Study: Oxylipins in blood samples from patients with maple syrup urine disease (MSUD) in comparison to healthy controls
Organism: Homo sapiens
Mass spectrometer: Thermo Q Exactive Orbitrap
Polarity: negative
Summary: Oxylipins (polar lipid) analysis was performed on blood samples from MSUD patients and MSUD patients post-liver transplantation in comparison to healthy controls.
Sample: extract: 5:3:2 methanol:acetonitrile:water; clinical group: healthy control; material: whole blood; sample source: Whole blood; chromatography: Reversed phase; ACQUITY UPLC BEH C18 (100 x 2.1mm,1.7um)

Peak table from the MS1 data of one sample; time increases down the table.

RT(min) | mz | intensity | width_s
3.90 | 357.228 | 1.0e5 | 4
3.90 | 658.360 | 1.0e5 | 2
3.90 | 450.263 | 8.2e4 | 5
3.90 | 425.203 | 7.8e4 | 3
3.91 | 447.198 | 2.8e5 | 4
3.91 | 518.290 | 2.2e5 | 2
3.91 | 347.199 | 2.2e5 | 5
3.91 | 725.427 | 2.0e5 | 3
3.91 | 645.435 | 8.0e4 | 2
3.91 | 554.310 | 7.5e4 | 2
3.91 | 623.453 | 7.3e4 | 3
3.92 | 509.336 | 3.3e5 | 2
3.92 | 584.261 | 2.3e5 | 3
3.92 | 249.149 | 1.4e5 | 3
3.92 | 584.358 | 9.4e4 | 3
3.92 | 193.123 | 8.6e4 | 2
3.92 | 621.328 | 2.9e5 | 2
3.92 | 345.211 | 1.1e5 | 3
3.92 | 307.192 | 1.0e5 | 11
3.93 | 556.326 | 1.7e5 | 2
3.93 | 337.133 | 1.2e5 | 2
3.93 | 473.231 | 7.7e4 | 3
3.93 | 439.269 | 7.2e4 | 8
3.93 | 201.076 | 6.8e4 | 3
3.93 | 235.095 | 5.9e4 | 2
3.93 | 241.072 | 4.7e5 | 28
3.93 | 349.203 | 2.4e5 | 3
3.94 | 271.192 | 2.9e5 | 3
3.94 | 266.103 | 1.9e5 | 2
3.94 | 279.196 | 1.1e5 | 2
3.94 | 466.257 | 7.2e4 | 4
3.94 | 328.232 | 6.8e4 | 2
3.95 | 283.192 | 3.3e5 | 3
3.95 | 484.268 | 1.0e5 | 2
3.95 | 507.224 | 4.4e5 | 2
3.95 | 504.274 | 1.8e5 | 3
3.95 | 650.329 | 1.4e5 | 2
3.96 | 480.310 | 5.0e5 | 3
3.96 | 169.122 | 1.8e5 | 6
3.96 | 468.274 | 1.3e5 | 2
